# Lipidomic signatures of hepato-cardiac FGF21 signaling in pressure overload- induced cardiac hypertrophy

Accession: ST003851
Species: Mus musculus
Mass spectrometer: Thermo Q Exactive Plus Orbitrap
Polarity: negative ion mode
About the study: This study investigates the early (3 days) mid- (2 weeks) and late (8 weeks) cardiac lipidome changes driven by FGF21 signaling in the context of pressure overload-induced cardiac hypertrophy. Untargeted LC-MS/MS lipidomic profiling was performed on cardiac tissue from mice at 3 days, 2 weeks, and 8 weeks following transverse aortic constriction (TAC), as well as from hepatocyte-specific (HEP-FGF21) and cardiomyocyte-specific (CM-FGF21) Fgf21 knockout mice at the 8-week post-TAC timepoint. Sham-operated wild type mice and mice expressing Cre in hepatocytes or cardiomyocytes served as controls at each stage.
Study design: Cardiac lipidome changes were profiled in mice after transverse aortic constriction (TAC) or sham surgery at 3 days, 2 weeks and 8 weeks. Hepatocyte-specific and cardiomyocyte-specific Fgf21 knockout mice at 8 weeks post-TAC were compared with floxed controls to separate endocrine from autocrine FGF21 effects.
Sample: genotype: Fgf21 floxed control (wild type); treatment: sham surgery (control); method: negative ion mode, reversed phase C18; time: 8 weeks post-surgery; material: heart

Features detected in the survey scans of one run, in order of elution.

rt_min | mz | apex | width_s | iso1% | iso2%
13.17 | 633.037 | 6.5e4 | 42 | - | -
13.17 | 707.054 | 6.2e4 | 19 | - | -
13.19 | 934.655 | 2.9e5 | 6 | - | -
13.19 | 709.647 | 2.5e5 | 10 | 64 | -
13.19 | 735.581 | 2.0e5 | 6 | - | -
13.19 | 815.563 | 1.8e5 | 9 | - | -
13.19 | 718.575 | 1.7e5 | 10 | - | -
13.19 | 743.595 | 1.2e5 | 6 | - | -
13.19 | 774.546 | 1.2e5 | 18 | 52 | -
13.19 | 1007.898 | 9.7e4 | 9 | - | -
13.19 | 437.023 | 9.1e4 | 35 | - | -
13.19 | 332.998 | 8.0e4 | 38 | - | -
13.19 | 559.041 | 7.6e4 | 31 | - | -
13.19 | 695.505 | 7.5e4 | 12 | - | -
13.19 | 381.020 | 6.9e4 | 14 | - | -
13.19 | 190.086 | 6.8e4 | 20 | - | -
13.19 | 173.081 | 6.5e4 | 19 | - | -
13.19 | 673.051 | 6.4e4 | 15 | - | -
13.19 | 583.061 | 6.4e4 | 9 | - | -
13.21 | 1141.844 | 4.0e5 | 7 | 70 | 32
13.21 | 899.647 | 2.7e5 | 5 | 62 | -
13.21 | 626.548 | 2.3e5 | 7 | 46 | -
13.21 | 598.517 | 2.2e5 | 7 | 54 | -
13.21 | 701.584 | 2.0e5 | 7 | - | -
13.21 | 497.025 | 1.1e5 | 21 | - | -
13.21 | 723.536 | 1.0e5 | 13 | - | -
13.21 | 511.040 | 1.0e5 | 38 | - | -
13.21 | 593.044 | 1.0e5 | 21 | - | -
13.21 | 194.988 | 9.8e4 | 42 | - | -
13.21 | 760.586 | 9.4e4 | 5 | - | -
13.21 | 197.002 | 8.9e4 | 63 | - | -
13.21 | 527.035 | 8.2e4 | 58 | - | -
13.21 | 581.044 | 8.1e4 | 18 | - | -
13.21 | 667.060 | 8.1e4 | 12 | - | -
13.21 | 477.038 | 7.9e4 | 9 | - | -
13.21 | 599.035 | 7.9e4 | 29 | - | -
13.21 | 619.022 | 7.8e4 | 19 | - | -
13.21 | 479.034 | 7.5e4 | 21 | - | -
13.21 | 463.023 | 7.4e4 | 52 | - | -
13.21 | 491.034 | 7.3e4 | 24 | - | -
13.21 | 547.058 | 7.3e4 | 13 | - | -
13.21 | 303.028 | 6.9e4 | 10 | - | -
13.21 | 591.048 | 6.9e4 | 40 | - | -
13.21 | 303.008 | 6.8e4 | 10 | - | -
13.21 | 174.998 | 6.6e4 | 19 | - | -
13.21 | 411.009 | 6.2e4 | 9 | - | -
13.21 | 334.997 | 6.0e4 | 22 | - | -
13.22 | 979.592 | 2.7e5 | 6 | - | -
13.22 | 863.687 | 2.4e5 | 4 | 65 | -
13.22 | 772.633 | 2.2e5 | 5 | - | -
13.22 | 235.145 | 1.2e5 | 9 | - | -
13.22 | 369.036 | 1.1e5 | 26 | - | -
13.22 | 265.011 | 9.2e4 | 41 | - | -
13.22 | 870.659 | 7.9e4 | 10 | - | -
13.22 | 164.996 | 7.2e4 | 64 | - | -
13.22 | 403.022 | 6.7e4 | 70 | - | -
13.22 | 735.049 | 6.7e4 | 9 | - | -
13.22 | 563.034 | 6.6e4 | 8 | - | -
13.22 | 175.087 | 6.3e4 | 18 | - | -
13.24 | 844.644 | 2.7e5 | 5 | - | -
13.24 | 515.015 | 1.2e5 | 12 | - | -
13.24 | 349.013 | 9.9e4 | 18 | - | -
13.24 | 219.004 | 9.9e4 | 20 | - | -
13.24 | 152.885 | 9.7e4 | 12 | - | -
13.24 | 357.000 | 9.3e4 | 32 | - | -
13.24 | 435.027 | 8.6e4 | 13 | - | -
13.24 | 263.012 | 8.4e4 | 13 | - | -
13.24 | 431.016 | 8.3e4 | 34 | - | -
13.24 | 212.997 | 8.0e4 | 13 | - | -
13.24 | 381.000 | 6.2e4 | 6 | - | -
13.25 | 851.614 | 1.1e5 | 5 | - | -
13.25 | 401.006 | 1.0e5 | 22 | - | -
13.25 | 220.984 | 8.7e4 | 33 | - | -
13.25 | 619.042 | 7.0e4 | 9 | - | -
13.25 | 367.004 | 6.1e4 | 12 | - | -
13.27 | 877.630 | 2.3e5 | 8 | 66 | -
13.27 | 150.888 | 2.2e5 | 14 | - | -
13.27 | 176.858 | 2.1e5 | 10 | - | -
13.27 | 210.848 | 2.1e5 | 16 | - | -
13.27 | 202.993 | 1.0e5 | 39 | - | -
13.27 | 501.036 | 1.0e5 | 24 | - | -
13.27 | 419.033 | 8.4e4 | 41 | - | -
13.27 | 850.611 | 7.5e4 | 7 | - | -
13.27 | 427.021 | 7.1e4 | 31 | - | -
13.27 | 211.846 | 6.4e4 | 20 | - | -
13.27 | 509.024 | 6.2e4 | 9 | - | -
13.29 | 854.502 | 1.2e5 | 4 | - | -
13.29 | 790.541 | 1.1e5 | 35 | - | -
13.29 | 883.692 | 7.7e4 | 5 | - | -
13.29 | 317.007 | 6.9e4 | 6 | - | -
13.31 | 816.593 | 2.3e5 | 5 | 43 | -
13.31 | 872.618 | 1.3e5 | 3 | - | -
13.31 | 653.045 | 6.9e4 | 20 | - | -
13.31 | 347.014 | 6.7e4 | 13 | - | -
13.31 | 851.565 | 6.7e4 | 5 | - | -
13.33 | 846.603 | 3.6e5 | 3 | 55 | -
13.33 | 1187.753 | 2.7e5 | 9 | 76 | 27
13.35 | 936.672 | 8.3e4 | 6 | 64 | -
13.35 | 517.031 | 6.1e4 | 5 | - | -
13.36 | 192.989 | 1.3e5 | 28 | - | -
